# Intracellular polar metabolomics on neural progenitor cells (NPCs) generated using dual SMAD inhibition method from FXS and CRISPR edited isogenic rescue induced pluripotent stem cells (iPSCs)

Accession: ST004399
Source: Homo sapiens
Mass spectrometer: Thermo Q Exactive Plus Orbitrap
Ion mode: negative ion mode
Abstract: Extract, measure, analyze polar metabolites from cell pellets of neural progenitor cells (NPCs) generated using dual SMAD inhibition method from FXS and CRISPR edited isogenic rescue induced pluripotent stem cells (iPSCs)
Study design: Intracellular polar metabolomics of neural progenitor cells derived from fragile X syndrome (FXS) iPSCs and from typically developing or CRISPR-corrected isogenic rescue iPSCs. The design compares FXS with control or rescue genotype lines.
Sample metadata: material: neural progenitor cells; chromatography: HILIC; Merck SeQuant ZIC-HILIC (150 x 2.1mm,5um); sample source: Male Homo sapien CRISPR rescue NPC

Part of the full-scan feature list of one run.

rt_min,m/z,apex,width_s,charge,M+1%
9.74,158.046,3.0e5,4,-,-
9.74,177.077,2.9e5,6,-,-
9.74,160.051,2.9e5,6,-,-
9.74,164.046,2.9e5,6,-,-
9.74,150.030,2.8e5,4,-,-
9.74,97.039,2.8e5,4,-,-
9.74,99.019,2.8e5,6,-,-
9.74,173.046,2.7e5,6,-,-
9.74,134.051,2.7e5,20,-,-
9.74,387.118,2.5e5,10,1,14
9.74,123.019,2.4e5,4,-,-
9.74,120.019,2.4e5,6,-,-
9.74,96.008,2.2e5,23,-,-
9.74,78.960,2.2e5,10,-,-
9.74,266.968,2.1e5,14,-,-
9.74,254.937,2.1e5,13,-,-
9.74,138.066,2.1e5,16,-,-
9.74,111.055,1.9e5,6,-,-
9.74,163.049,1.7e5,48,-,-
9.74,152.071,1.7e5,30,-,-
9.74,152.926,1.5e5,26,-,-
9.74,185.082,1.4e5,11,-,-
9.74,241.084,1.4e5,3,-,-
9.74,144.037,1.4e5,51,-,-
9.74,134.071,1.3e5,6,-,-
9.74,162.077,1.2e5,11,-,-
9.74,199.061,1.2e5,27,-,-
9.74,155.045,1.2e5,9,-,-
9.74,153.030,1.1e5,7,-,-
9.74,207.066,1.1e5,6,-,-
9.74,137.060,1.0e5,6,-,-
9.74,229.084,1.0e5,6,-,-
9.74,167.082,9.9e4,10,-,-
9.74,140.071,9.0e4,6,-,-
9.76,409.146,1.6e5,26,1,16
9.76,170.045,1.2e5,27,-,-
9.76,161.036,9.6e4,20,-,-
9.76,175.946,9.5e4,20,-,-
9.76,177.066,8.8e4,11,-,-
9.77,272.948,1.9e5,13,-,-
9.79,474.813,1.3e5,23,1,11
9.79,204.066,1.0e5,11,-,-
9.81,289.033,5.4e5,12,1,9
9.81,315.879,1.1e5,13,-,-
9.82,560.141,4.3e5,11,-,-
9.82,296.869,3.0e5,25,-,-
9.82,426.914,1.1e5,10,-,-
9.82,392.858,9.7e4,12,-,-
9.83,314.880,9.7e5,24,-,-
9.83,118.040,9.5e5,14,-,-
9.83,144.056,3.5e5,6,-,-
9.83,137.033,3.4e5,10,-,-
9.83,214.073,3.4e5,6,-,-
9.83,134.041,3.4e5,29,-,-
9.83,146.071,3.4e5,10,-,-
9.83,394.846,3.2e5,12,1,12
9.83,213.089,2.8e5,9,-,-
9.83,225.089,2.6e5,3,-,-
9.83,228.088,2.1e5,3,-,-
9.83,158.071,1.9e5,13,-,-
9.83,183.066,1.6e5,29,-,-
9.83,211.073,1.5e5,20,-,-
9.83,153.055,1.4e5,24,-,-
9.83,108.055,1.3e5,7,-,-
9.83,226.073,1.2e5,10,-,-
9.83,169.050,1.2e5,30,-,-
9.83,149.071,1.2e5,10,-,-
9.83,182.996,1.0e5,36,-,-
9.83,232.084,9.8e4,6,-,-
9.84,255.913,1.2e5,14,-,-
9.86,535.038,3.4e5,9,1,19
9.86,319.044,2.8e5,13,-,-
9.86,421.066,1.3e5,11,-,-
9.86,88.987,1.2e5,29,-,-
9.86,561.144,1.0e5,11,-,-
9.86,185.111,1.0e5,16,-,-
9.88,328.937,8.4e5,11,1,9
9.88,152.985,3.4e5,21,-,-
9.88,171.077,1.0e5,56,-,-
9.88,91.039,1.0e5,17,-,-
9.88,81.033,9.2e4,24,-,-
9.89,406.915,1.9e5,10,1,14
9.89,565.085,1.6e5,16,-,-
9.91,196.012,9.0e5,13,-,-
9.91,96.976,3.9e5,6,-,-
9.91,346.948,3.2e5,12,1,8
9.91,119.024,2.0e5,7,-,-
9.91,116.024,1.7e5,9,-,-
9.91,133.040,1.5e5,9,-,-
9.91,150.030,1.3e5,7,-,-
9.91,166.061,1.2e5,7,-,-
9.91,256.952,1.0e5,17,-,-
9.93,152.001,5.7e5,30,-,-
9.93,323.029,2.1e5,15,-,-
9.93,723.913,1.3e5,16,-,-
9.93,75.993,1.0e5,13,-,-
9.93,312.464,1.5e5,14,2,35
9.95,129.031,1.0e6,10,-,-
9.95,282.020,4.6e5,10,-,-
9.95,135.024,1.4e5,7,-,-
